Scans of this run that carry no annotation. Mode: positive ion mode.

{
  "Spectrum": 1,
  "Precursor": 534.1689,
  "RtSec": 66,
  "mz": [136.0616, 250.0947, 232.0818, 153.0451, 137.0607, 115.0293, 127.0886, 231.0185],
  "intensity": [1.00, 0.32, 0.12, 0.07, 0.05, 0.05, 0.04, 0.04]
}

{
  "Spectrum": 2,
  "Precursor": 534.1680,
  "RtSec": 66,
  "mz": [136.0615, 250.0944, 251.0997, 232.0821, 162.0772, 137.0624, 153.0278, 330.0141, 190.0693, 245.0269, 250.0586, 229.0583],
  "intensity": [1.00, 0.62, 0.13, 0.09, 0.05, 0.05, 0.04, 0.04, 0.03, 0.03, 0.03, 0.03]
}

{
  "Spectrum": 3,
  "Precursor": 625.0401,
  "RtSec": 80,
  "mz": [622.0303, 623.0305, 540.0059, 477.9893, 558.0175, 393.9704],
  "intensity": [1.00, 0.26, 0.13, 0.06, 0.05, 0.04]
}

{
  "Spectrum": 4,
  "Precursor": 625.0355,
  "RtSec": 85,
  "mz": [622.0292, 623.0327, 540.0069, 477.9907, 558.0148],
  "intensity": [1.00, 0.28, 0.14, 0.06, 0.04]
}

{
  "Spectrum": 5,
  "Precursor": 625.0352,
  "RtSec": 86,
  "mz": [622.0294, 623.0326, 540.0035, 477.9881, 558.0177, 393.9672, 455.9851, 541.0063],
  "intensity": [1.00, 0.26, 0.14, 0.07, 0.05, 0.04, 0.03, 0.03]
}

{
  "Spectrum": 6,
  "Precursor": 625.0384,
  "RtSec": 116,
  "mz": [622.0287, 623.0320, 540.0060, 477.9881, 558.0173, 475.9943, 455.9851, 541.0147, 393.9676],
  "intensity": [1.00, 0.27, 0.15, 0.07, 0.05, 0.04, 0.03, 0.03, 0.03]
}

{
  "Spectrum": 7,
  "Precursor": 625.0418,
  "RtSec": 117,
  "mz": [622.0286, 623.0327, 540.0060, 477.9904, 558.0164, 541.0089],
  "intensity": [1.00, 0.25, 0.14, 0.05, 0.05, 0.03]
}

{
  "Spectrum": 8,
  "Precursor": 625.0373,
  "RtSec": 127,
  "mz": [622.0276, 623.0302, 540.0040, 477.9893, 558.0126, 393.9699, 475.9940, 541.0036],
  "intensity": [1.00, 0.27, 0.16, 0.06, 0.04, 0.04, 0.04, 0.04]
}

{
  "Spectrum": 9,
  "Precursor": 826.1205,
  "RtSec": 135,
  "mz": [622.0298, 188.0686, 205.0960, 623.0292, 621.9665, 189.0748, 188.0402, 206.1037, 644.0320, 621.9274, 170.0555, 465.5336, 603.0237, 204.0599],
  "intensity": [1.00, 0.45, 0.19, 0.14, 0.08, 0.07, 0.06, 0.06, 0.04, 0.04, 0.04, 0.04, 0.03, 0.03]
}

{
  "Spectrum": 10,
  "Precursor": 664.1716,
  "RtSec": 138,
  "mz": [437.1532, 566.1973, 622.0257, 293.0963, 177.0325, 438.1544, 567.1970, 261.1256, 439.1559, 664.1661, 136.0622, 259.1154, 359.1076, 209.0074, 231.0435, 568.1891, 621.9623, 184.0984],
  "intensity": [1.00, 0.73, 0.51, 0.43, 0.29, 0.23, 0.22, 0.17, 0.16, 0.16, 0.13, 0.11, 0.11, 0.10, 0.10, 0.09, 0.09, 0.09]
}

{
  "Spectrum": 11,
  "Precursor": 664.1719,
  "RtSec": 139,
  "mz": [437.1518, 566.1937, 293.0981, 438.1543, 567.1975, 177.0320, 664.1643, 231.0416, 622.0290, 535.1242, 261.1237, 259.1108, 491.1661, 335.0805, 439.1547, 184.0969, 357.0847, 548.1725],
  "intensity": [1.00, 0.87, 0.43, 0.18, 0.18, 0.18, 0.17, 0.14, 0.14, 0.13, 0.11, 0.10, 0.09, 0.09, 0.09, 0.09, 0.08, 0.06]
}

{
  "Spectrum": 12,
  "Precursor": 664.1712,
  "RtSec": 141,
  "mz": [437.1489, 566.1929, 293.0980, 567.1957, 664.1677, 438.1534, 535.1247, 622.0277, 177.0314, 568.1919, 259.1112, 548.1865, 491.1597, 184.0959, 439.1458, 231.0443, 261.1273, 159.0585],
  "intensity": [1.00, 0.90, 0.33, 0.23, 0.22, 0.17, 0.16, 0.14, 0.12, 0.12, 0.12, 0.10, 0.10, 0.09, 0.09, 0.08, 0.08, 0.06]
}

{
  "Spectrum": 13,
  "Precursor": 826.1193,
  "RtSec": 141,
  "mz": [622.0295, 188.0697, 205.0962, 623.0350, 189.0728, 206.0999],
  "intensity": [1.00, 0.49, 0.17, 0.15, 0.07, 0.04]
}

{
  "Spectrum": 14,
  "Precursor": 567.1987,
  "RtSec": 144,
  "mz": [313.1420, 314.1438, 180.0903, 194.1064, 166.0781, 331.1586, 208.0618, 153.0594, 300.1306, 153.0936, 336.9715],
  "intensity": [1.00, 0.15, 0.14, 0.09, 0.05, 0.05, 0.04, 0.04, 0.03, 0.03, 0.03]
}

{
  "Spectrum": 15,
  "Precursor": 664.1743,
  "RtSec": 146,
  "mz": [437.1540, 566.1973, 293.0993, 567.1995, 438.1565, 664.1754, 177.0325, 568.1981, 259.1123, 535.1265, 548.1870, 439.1552, 231.0464, 184.0980, 261.1250, 491.1620, 254.0634, 335.0824],
  "intensity": [1.00, 0.98, 0.37, 0.27, 0.22, 0.21, 0.20, 0.13, 0.12, 0.12, 0.11, 0.10, 0.09, 0.09, 0.08, 0.08, 0.07, 0.07]
}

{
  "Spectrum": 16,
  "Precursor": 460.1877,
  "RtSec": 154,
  "mz": [313.1375, 194.1008, 180.0856, 314.1418, 166.0706, 153.0633, 179.0774, 195.1053, 127.0597],
  "intensity": [1.00, 0.62, 0.54, 0.14, 0.07, 0.06, 0.05, 0.05, 0.03]
}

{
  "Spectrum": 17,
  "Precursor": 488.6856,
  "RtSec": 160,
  "mz": [313.1403, 259.0934, 180.0822, 130.0488, 148.0554, 314.1427, 214.0743, 331.1386, 102.0520, 229.1025, 178.0616, 277.1037, 360.1440, 130.0878, 181.0966, 300.1329, 300.1548, 443.1977],
  "intensity": [1.00, 0.20, 0.17, 0.16, 0.15, 0.15, 0.15, 0.10, 0.09, 0.09, 0.09, 0.08, 0.08, 0.07, 0.07, 0.06, 0.06, 0.06]
}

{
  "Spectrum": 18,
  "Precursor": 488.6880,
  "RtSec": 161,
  "mz": [313.1403, 148.0606, 214.0698, 277.0942, 180.0886, 130.0506, 406.1484, 259.0955, 314.1423, 331.1519, 196.0588, 315.1530, 194.1012, 241.0762, 168.0717, 102.0556, 195.0802, 173.1026],
  "intensity": [1.00, 0.22, 0.11, 0.10, 0.10, 0.09, 0.09, 0.08, 0.08, 0.08, 0.07, 0.07, 0.06, 0.06, 0.06, 0.05, 0.05, 0.04]
}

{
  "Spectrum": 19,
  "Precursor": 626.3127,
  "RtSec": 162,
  "mz": [623.0289, 624.0330, 155.0817, 351.9635, 622.0181, 623.9628, 541.0058, 626.3123, 274.1412, 558.9999, 155.1206, 251.1061, 238.1177, 414.9688, 475.9969, 621.9647, 540.0091, 280.0623],
  "intensity": [1.00, 0.31, 0.19, 0.16, 0.15, 0.15, 0.14, 0.13, 0.13, 0.12, 0.10, 0.10, 0.08, 0.08, 0.08, 0.08, 0.07, 0.07]
}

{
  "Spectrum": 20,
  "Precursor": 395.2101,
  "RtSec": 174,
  "mz": [136.0618, 129.1040, 102.0570, 110.0741, 360.1773, 199.1098, 243.0869, 170.0578, 341.1357, 259.1193, 261.1285, 86.0947, 194.1303, 217.9584, 236.0390, 156.0817, 262.0994, 97.0293],
  "intensity": [1.00, 0.17, 0.15, 0.15, 0.15, 0.12, 0.12, 0.11, 0.10, 0.09, 0.09, 0.09, 0.09, 0.09, 0.09, 0.08, 0.08, 0.08]
}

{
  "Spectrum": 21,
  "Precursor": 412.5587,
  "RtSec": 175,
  "mz": [136.0623, 129.1042, 397.0225, 137.0598, 281.0967, 252.9190, 181.1289, 158.1001, 171.0584, 186.0730, 335.0809, 303.1484, 157.0964, 196.9518, 146.0626, 131.0512, 339.0553, 208.1262],
  "intensity": [1.00, 0.14, 0.13, 0.10, 0.07, 0.06, 0.05, 0.05, 0.05, 0.05, 0.05, 0.05, 0.05, 0.05, 0.05, 0.05, 0.05, 0.04]
}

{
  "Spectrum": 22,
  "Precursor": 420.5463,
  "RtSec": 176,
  "mz": [136.0607, 394.9829, 235.1094, 357.0292, 131.0800, 184.1480, 300.1969, 214.0971, 137.0730, 189.0821, 397.0519, 155.0860, 166.0970, 287.9562, 104.0662, 143.0325, 202.0802, 284.1204],
  "intensity": [1.00, 0.27, 0.15, 0.11, 0.10, 0.08, 0.08, 0.07, 0.07, 0.07, 0.07, 0.06, 0.06, 0.06, 0.06, 0.06, 0.06, 0.06]
}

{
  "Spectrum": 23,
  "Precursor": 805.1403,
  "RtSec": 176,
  "mz": [348.0681, 461.0813, 439.1015, 349.0735, 250.0930, 136.0609, 462.0893, 178.0716, 655.0800, 204.0892, 786.0472, 786.1588, 688.8244, 786.2150],
  "intensity": [1.00, 0.29, 0.22, 0.20, 0.14, 0.11, 0.09, 0.06, 0.06, 0.06, 0.05, 0.05, 0.05, 0.05]
}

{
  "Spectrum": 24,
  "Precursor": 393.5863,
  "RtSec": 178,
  "mz": [136.0627, 243.0873, 341.1205, 359.1353, 137.0645, 232.0848, 342.1266],
  "intensity": [1.00, 0.11, 0.10, 0.07, 0.06, 0.05, 0.04]
}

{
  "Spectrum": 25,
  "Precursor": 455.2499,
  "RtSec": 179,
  "mz": [359.1374, 243.0898, 439.1073, 396.0970, 414.1062, 360.1375, 341.1295, 440.1107, 285.1029, 323.1176, 129.1004, 136.0620, 437.0836, 357.1302, 421.0941, 244.0897, 98.9830, 397.0994],
  "intensity": [1.00, 0.84, 0.78, 0.23, 0.20, 0.18, 0.16, 0.13, 0.10, 0.09, 0.08, 0.08, 0.08, 0.07, 0.07, 0.07, 0.06, 0.06]
}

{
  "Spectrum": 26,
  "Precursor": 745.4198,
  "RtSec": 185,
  "mz": [745.4193, 253.1662, 225.1193, 399.2286, 617.3628, 243.1351, 248.1259, 226.1188, 86.0936, 599.3481, 382.2131, 239.1020, 453.2832, 242.1477, 181.1209, 481.2692, 730.3922, 109.0327],
  "intensity": [1.00, 0.18, 0.09, 0.08, 0.07, 0.06, 0.06, 0.05, 0.05, 0.04, 0.04, 0.04, 0.04, 0.04, 0.04, 0.04, 0.04, 0.03]
}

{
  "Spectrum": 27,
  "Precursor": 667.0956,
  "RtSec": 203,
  "mz": [316.1125, 245.0814, 227.0639, 317.1155, 622.0409, 387.1570, 258.1075, 143.1186, 130.0507, 187.0694, 286.1381, 388.1578, 189.0883, 288.1246, 217.0820, 187.0551, 102.0585, 187.1105],
  "intensity": [1.00, 0.56, 0.52, 0.47, 0.39, 0.31, 0.27, 0.26, 0.25, 0.20, 0.19, 0.19, 0.17, 0.16, 0.15, 0.14, 0.13, 0.13]
}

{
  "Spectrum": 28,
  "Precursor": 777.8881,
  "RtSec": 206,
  "mz": [316.1133, 387.1498, 227.0637, 288.1202, 133.0592, 245.0809, 486.2177, 388.1558, 258.1078, 317.1152, 187.0701, 244.0899, 369.1446, 246.0746, 601.2421, 159.0772, 262.1133, 487.2249],
  "intensity": [1.00, 0.78, 0.33, 0.22, 0.20, 0.17, 0.17, 0.15, 0.12, 0.12, 0.09, 0.09, 0.09, 0.09, 0.06, 0.06, 0.06, 0.06]
}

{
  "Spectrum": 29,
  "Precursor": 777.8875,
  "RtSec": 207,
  "mz": [316.1138, 387.1504, 227.0632, 245.0760, 288.1170, 133.0583, 388.1519, 486.2229, 317.1205, 187.0703, 369.1404, 171.1128, 244.0878, 318.1170, 262.0953, 258.1047, 143.0798, 159.0787],
  "intensity": [1.00, 0.79, 0.37, 0.27, 0.22, 0.21, 0.17, 0.14, 0.12, 0.07, 0.07, 0.06, 0.06, 0.06, 0.06, 0.06, 0.05, 0.05]
}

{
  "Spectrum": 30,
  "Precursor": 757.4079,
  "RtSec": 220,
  "mz": [284.1587, 383.2261, 256.1642, 384.2292, 285.1637, 185.0907, 496.3069, 243.1335, 213.1593, 375.1820, 244.0891, 262.1023, 342.2017, 355.2266, 257.1725, 497.3130, 199.1443, 474.2555],
  "intensity": [1.00, 0.59, 0.20, 0.16, 0.15, 0.14, 0.11, 0.09, 0.08, 0.08, 0.05, 0.05, 0.05, 0.04, 0.04, 0.04, 0.03, 0.03]
}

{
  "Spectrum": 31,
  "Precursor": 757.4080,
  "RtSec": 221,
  "mz": [284.1600, 383.2267, 256.1663, 285.1592, 243.1387, 185.0905, 213.1554, 384.2262, 129.1031, 496.3094, 199.1416, 262.1020, 383.2993, 186.0844, 383.1752, 110.0674, 141.1049, 375.1874],
  "intensity": [1.00, 0.71, 0.20, 0.14, 0.14, 0.12, 0.11, 0.10, 0.10, 0.10, 0.09, 0.07, 0.07, 0.06, 0.06, 0.06, 0.05, 0.05]
}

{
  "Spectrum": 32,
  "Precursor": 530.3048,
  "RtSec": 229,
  "mz": [285.1543, 143.1183, 171.1131, 186.1243, 384.2250, 356.2227, 256.1232, 87.0513, 197.1279, 494.2749, 136.0647, 305.1569, 172.1133, 185.1678, 213.0889, 169.0974, 116.0720, 187.1105],
  "intensity": [1.00, 0.54, 0.46, 0.35, 0.28, 0.25, 0.19, 0.17, 0.17, 0.16, 0.16, 0.16, 0.15, 0.12, 0.11, 0.11, 0.11, 0.11]
}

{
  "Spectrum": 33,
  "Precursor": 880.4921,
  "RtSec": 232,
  "mz": [383.2300, 384.2351, 498.2677, 399.2111, 328.1831, 129.0975, 880.5020, 869.4659, 662.3438, 226.1145, 699.9008, 388.1422, 401.1971, 197.1274, 361.1478, 280.1199, 211.1448, 246.1299],
  "intensity": [1.00, 0.31, 0.25, 0.14, 0.13, 0.11, 0.10, 0.08, 0.08, 0.08, 0.08, 0.07, 0.07, 0.07, 0.07, 0.07, 0.07, 0.07]
}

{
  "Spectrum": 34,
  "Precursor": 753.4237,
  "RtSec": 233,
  "mz": [383.2287, 384.2327, 86.0990, 294.1738, 385.2218, 266.1861, 187.1016, 216.1388, 295.1852, 622.0287, 133.0301, 204.0779, 127.0746, 378.1459, 479.2458, 256.1091, 259.0868, 419.1891],
  "intensity": [1.00, 0.31, 0.14, 0.12, 0.12, 0.12, 0.09, 0.08, 0.08, 0.07, 0.07, 0.07, 0.06, 0.06, 0.06, 0.06, 0.06, 0.06]
}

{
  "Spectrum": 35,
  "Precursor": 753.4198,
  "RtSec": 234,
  "mz": [383.2284, 384.2307, 294.1725, 231.1053, 247.0745, 286.1696, 197.1258, 173.0644, 570.2531, 559.3165, 718.1923, 482.3032, 713.9105, 542.2230, 748.2932, 484.3226, 551.2516, 621.9662],
  "intensity": [1.00, 0.20, 0.09, 0.08, 0.07, 0.07, 0.07, 0.06, 0.06, 0.06, 0.06, 0.06, 0.06, 0.05, 0.05, 0.05, 0.05, 0.05]
}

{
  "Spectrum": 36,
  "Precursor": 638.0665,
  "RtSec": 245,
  "mz": [221.1281, 249.1323, 331.1615, 120.0775, 313.1512, 129.1030, 357.1595, 155.0839, 225.1385, 127.0418, 249.0848, 116.0692, 181.0949, 114.0536, 479.7610, 143.1149, 110.0225, 231.1134],
  "intensity": [1.00, 0.17, 0.15, 0.11, 0.09, 0.09, 0.08, 0.08, 0.07, 0.07, 0.07, 0.07, 0.07, 0.07, 0.07, 0.06, 0.06, 0.06]
}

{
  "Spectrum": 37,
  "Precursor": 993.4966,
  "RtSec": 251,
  "mz": [781.1625, 780.9070, 780.6563, 756.1445, 273.1183, 756.3906, 781.4128, 724.5881, 724.9802, 724.3880, 724.7755, 755.8990, 756.6487, 665.1467, 809.4326, 808.9238, 991.8170, 86.0961],
  "intensity": [1.00, 0.69, 0.55, 0.52, 0.49, 0.49, 0.47, 0.42, 0.41, 0.39, 0.38, 0.38, 0.36, 0.35, 0.32, 0.32, 0.32, 0.30]
}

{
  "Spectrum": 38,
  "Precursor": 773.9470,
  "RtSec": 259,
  "mz": [480.2771, 481.2791, 498.2886, 462.2661, 482.2795, 516.2989, 499.2906, 463.2687, 126.0206],
  "intensity": [1.00, 0.29, 0.24, 0.20, 0.09, 0.08, 0.07, 0.06, 0.04]
}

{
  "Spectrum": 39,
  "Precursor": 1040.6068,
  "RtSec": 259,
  "mz": [480.2785, 1031.5840, 1032.5928, 498.2851, 481.2753, 1033.5934, 516.2937, 538.2887, 517.2994, 1034.5859, 463.2675, 499.2883, 462.2596, 337.2505, 482.2690, 204.0825, 448.7027, 355.2625],
  "intensity": [1.00, 0.87, 0.68, 0.29, 0.27, 0.23, 0.22, 0.21, 0.18, 0.17, 0.13, 0.12, 0.11, 0.07, 0.06, 0.06, 0.05, 0.05]
}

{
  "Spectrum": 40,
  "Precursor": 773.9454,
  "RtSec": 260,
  "mz": [480.2770, 481.2807, 498.2880, 462.2685, 499.2913, 516.2989, 482.2788, 463.2710, 126.0215, 337.2490, 355.2596],
  "intensity": [1.00, 0.28, 0.25, 0.23, 0.10, 0.09, 0.08, 0.07, 0.05, 0.03, 0.03]
}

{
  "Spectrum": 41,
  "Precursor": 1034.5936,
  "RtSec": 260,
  "mz": [480.2768, 481.2795, 498.2877, 462.2659, 516.2981, 482.2785, 499.2907, 463.2690, 1031.5944, 1032.5963],
  "intensity": [1.00, 0.31, 0.26, 0.19, 0.09, 0.08, 0.08, 0.06, 0.05, 0.04]
}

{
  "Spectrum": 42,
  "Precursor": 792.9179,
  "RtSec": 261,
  "mz": [480.2770, 462.2685, 481.2810, 500.2119, 498.2916, 516.3049, 126.0177, 355.2560, 480.2199, 538.2798, 337.2521, 499.2963, 482.2880, 539.2877, 517.3082, 464.2691, 463.2719, 241.0878],
  "intensity": [1.00, 0.38, 0.36, 0.19, 0.17, 0.13, 0.09, 0.09, 0.08, 0.07, 0.07, 0.07, 0.07, 0.06, 0.06, 0.06, 0.06, 0.05]
}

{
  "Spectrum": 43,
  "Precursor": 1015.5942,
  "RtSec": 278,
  "mz": [462.2671, 480.2784, 498.2863, 516.3034, 499.2907, 463.2720, 481.2808, 517.2947, 337.2537, 464.2907, 500.2870, 498.2370, 482.2822, 208.0607, 327.1172, 338.2517, 465.2587, 466.2953],
  "intensity": [1.00, 0.67, 0.64, 0.39, 0.25, 0.24, 0.16, 0.12, 0.10, 0.10, 0.07, 0.07, 0.06, 0.05, 0.05, 0.04, 0.04, 0.04]
}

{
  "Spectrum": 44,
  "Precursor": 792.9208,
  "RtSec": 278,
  "mz": [462.2663, 480.2720, 498.2919, 463.2701, 481.2811, 516.2979, 464.2758, 538.2957, 337.2466, 499.2875, 482.2766, 517.3080, 319.2397, 554.2626, 781.8047, 126.0223, 484.2739, 520.2762],
  "intensity": [1.00, 0.67, 0.46, 0.35, 0.25, 0.22, 0.16, 0.15, 0.15, 0.14, 0.09, 0.07, 0.07, 0.07, 0.06, 0.05, 0.05, 0.05]
}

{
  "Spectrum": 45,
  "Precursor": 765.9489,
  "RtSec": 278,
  "mz": [462.2669, 480.2753, 498.2879, 516.2972, 463.2700, 481.2816, 499.2931, 517.3040, 337.2502, 464.2786, 482.2913, 465.2776, 500.2914, 338.2279, 126.0199, 483.2867, 338.2632, 260.1096],
  "intensity": [1.00, 0.76, 0.66, 0.47, 0.44, 0.36, 0.30, 0.28, 0.17, 0.16, 0.11, 0.09, 0.09, 0.08, 0.07, 0.07, 0.06, 0.06]
}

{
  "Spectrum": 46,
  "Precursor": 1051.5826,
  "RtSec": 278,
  "mz": [1031.5919, 516.3001, 498.2878, 533.3271, 1032.5961, 462.2661, 480.2760, 538.2798, 1034.5884, 517.3073, 534.3307, 481.2763, 1033.5903, 463.2760, 535.3286, 499.2982, 482.2874, 1032.4580],
  "intensity": [1.00, 0.92, 0.58, 0.46, 0.42, 0.34, 0.34, 0.28, 0.22, 0.19, 0.18, 0.17, 0.17, 0.13, 0.11, 0.08, 0.07, 0.07]
}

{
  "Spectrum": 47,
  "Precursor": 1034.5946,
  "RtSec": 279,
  "mz": [498.2878, 462.2675, 480.2784, 516.2989, 463.2712, 499.2925, 481.2807, 1031.5933, 517.3016, 1032.5966, 482.2808, 464.2704, 500.2921, 337.2525, 518.3038],
  "intensity": [1.00, 1.00, 0.92, 0.54, 0.32, 0.32, 0.32, 0.25, 0.18, 0.18, 0.11, 0.08, 0.08, 0.07, 0.04]
}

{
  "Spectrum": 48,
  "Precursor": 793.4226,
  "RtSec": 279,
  "mz": [462.2641, 480.2769, 498.2888, 516.3052, 538.2811, 499.2944, 463.2703, 481.2867, 481.3239, 464.2612, 208.0626, 478.2845, 337.2532, 481.2529, 539.3011, 209.0905, 242.1609, 479.9520],
  "intensity": [1.00, 0.66, 0.35, 0.34, 0.29, 0.28, 0.23, 0.14, 0.07, 0.07, 0.06, 0.06, 0.05, 0.05, 0.05, 0.05, 0.05, 0.05]
}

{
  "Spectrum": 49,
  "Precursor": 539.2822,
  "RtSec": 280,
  "mz": [148.0046, 484.2451, 395.2492, 413.2647, 502.2728, 338.2543, 485.2613, 149.0041, 503.2641, 175.1121, 520.2718, 414.2642, 227.1511, 337.2502, 462.2682, 465.2646, 359.2452, 539.2854],
  "intensity": [1.00, 0.38, 0.35, 0.20, 0.18, 0.13, 0.13, 0.12, 0.12, 0.11, 0.11, 0.10, 0.09, 0.08, 0.08, 0.08, 0.07, 0.07]
}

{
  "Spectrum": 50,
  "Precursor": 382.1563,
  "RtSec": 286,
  "mz": [182.0494, 194.0506, 250.1124, 183.0541, 134.0441, 250.0740, 253.0609, 113.9739, 194.0218, 165.0235, 213.1477],
  "intensity": [1.00, 0.26, 0.20, 0.18, 0.08, 0.04, 0.04, 0.03, 0.03, 0.03, 0.03]
}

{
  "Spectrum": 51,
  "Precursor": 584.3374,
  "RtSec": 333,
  "mz": [184.0730, 104.1051, 185.0746, 567.3335, 557.9984, 129.1029, 399.2466, 128.0888, 566.2548, 146.9900, 411.2003, 159.0319, 299.1300, 276.9873, 98.9848, 181.0992, 418.9349],
  "intensity": [1.00, 0.20, 0.11, 0.07, 0.06, 0.06, 0.06, 0.05, 0.05, 0.05, 0.05, 0.05, 0.05, 0.05, 0.05, 0.05, 0.05]
}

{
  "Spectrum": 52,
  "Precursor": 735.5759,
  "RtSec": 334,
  "mz": [184.0735, 120.0818, 136.0758, 129.0990, 141.0995, 125.0011, 110.0667, 121.0812, 130.0659, 169.0810, 247.1128, 86.1002, 195.1156, 132.0824, 185.0829, 186.1209, 199.1082, 344.1924],
  "intensity": [1.00, 0.16, 0.14, 0.11, 0.06, 0.06, 0.05, 0.05, 0.05, 0.04, 0.04, 0.04, 0.04, 0.04, 0.04, 0.04, 0.04, 0.04]
}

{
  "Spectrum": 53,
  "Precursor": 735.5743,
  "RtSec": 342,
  "mz": [184.0723, 129.1006, 136.0759, 197.1274, 139.0918, 328.2009, 84.0813, 185.0711, 259.1830, 201.1182, 159.0956, 72.0819, 203.1144, 200.1368, 695.7376, 336.1675, 475.2378, 362.1592],
  "intensity": [1.00, 0.12, 0.11, 0.06, 0.06, 0.04, 0.04, 0.04, 0.04, 0.04, 0.04, 0.04, 0.03, 0.03, 0.03, 0.03, 0.03, 0.03]
}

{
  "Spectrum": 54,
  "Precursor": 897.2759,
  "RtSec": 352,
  "mz": [120.0796, 136.0755, 201.1239, 159.0918, 102.0558, 798.4133, 147.0751, 235.1397, 86.0952, 129.1035, 243.1335, 292.1290, 181.0985, 316.1359, 226.1168, 198.0866, 670.3499, 315.1261],
  "intensity": [1.00, 0.59, 0.21, 0.20, 0.18, 0.18, 0.17, 0.16, 0.15, 0.14, 0.13, 0.13, 0.13, 0.13, 0.12, 0.12, 0.12, 0.12]
}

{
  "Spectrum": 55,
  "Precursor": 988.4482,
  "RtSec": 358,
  "mz": [580.3066, 120.0798, 581.3099, 361.2753, 610.3115, 502.2872, 136.0736, 628.3217, 611.3147, 152.0722, 129.0663, 562.2969, 130.0598, 646.3137, 445.2963, 582.3123, 629.3337, 211.1439],
  "intensity": [1.00, 0.45, 0.43, 0.31, 0.28, 0.27, 0.21, 0.21, 0.17, 0.17, 0.16, 0.15, 0.14, 0.14, 0.14, 0.14, 0.14, 0.14]
}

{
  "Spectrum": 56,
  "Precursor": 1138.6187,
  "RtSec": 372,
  "mz": [518.3214, 519.3258, 520.3344, 516.3132, 361.2744, 362.2702, 184.0749, 337.2576, 664.3348, 937.3308, 306.1741, 500.3268, 688.2764, 258.0884, 494.3254, 688.3407, 188.0914, 120.0859],
  "intensity": [1.00, 0.38, 0.14, 0.13, 0.10, 0.07, 0.07, 0.05, 0.04, 0.04, 0.04, 0.04, 0.04, 0.04, 0.04, 0.04, 0.04, 0.04]
}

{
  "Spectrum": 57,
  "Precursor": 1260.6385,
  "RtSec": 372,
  "mz": [361.2717, 640.3434, 641.3476, 362.2737, 643.2819, 622.3427, 556.2896, 518.3190, 604.3235, 269.2230, 642.3436, 586.3013, 664.3465, 335.0720, 188.0900, 152.0701, 665.3415, 557.2955],
  "intensity": [1.00, 0.53, 0.23, 0.23, 0.21, 0.11, 0.08, 0.07, 0.06, 0.06, 0.06, 0.05, 0.05, 0.04, 0.04, 0.04, 0.04, 0.04]
}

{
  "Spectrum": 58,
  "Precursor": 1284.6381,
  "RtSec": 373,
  "mz": [664.3436, 665.3466, 628.3273, 646.3301, 666.3475, 580.2977, 647.3329, 361.2762, 494.3273, 495.3268],
  "intensity": [1.00, 0.29, 0.12, 0.09, 0.09, 0.07, 0.05, 0.04, 0.04, 0.03]
}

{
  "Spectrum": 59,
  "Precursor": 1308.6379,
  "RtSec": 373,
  "mz": [688.3446, 689.3518, 670.3301, 690.3622, 686.3227, 652.3161, 604.3008, 653.3192, 664.3405, 494.3201, 304.0748, 671.3271, 634.3137, 605.3163],
  "intensity": [1.00, 0.36, 0.11, 0.10, 0.09, 0.08, 0.08, 0.07, 0.05, 0.04, 0.04, 0.04, 0.03, 0.03]
}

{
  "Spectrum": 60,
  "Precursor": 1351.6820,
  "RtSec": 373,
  "mz": [688.3509, 664.3453, 665.3478, 689.3563, 580.3027, 494.3447, 690.3446, 670.3292, 646.3505, 666.3723, 652.3264, 686.3062, 495.3321, 731.3254, 647.3396, 361.2836, 604.2998, 628.3495],
  "intensity": [1.00, 0.84, 0.35, 0.34, 0.18, 0.12, 0.10, 0.10, 0.10, 0.09, 0.09, 0.09, 0.08, 0.06, 0.06, 0.06, 0.06, 0.05]
}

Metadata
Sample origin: Mus musculus
Mass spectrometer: maXis
Sample: treatment: antibiotics and bile acid gavage; material: liver
Project: Antibiotic Mice Liver data
Tags: Antibiotics, Gavage, Bile acids
MassIVE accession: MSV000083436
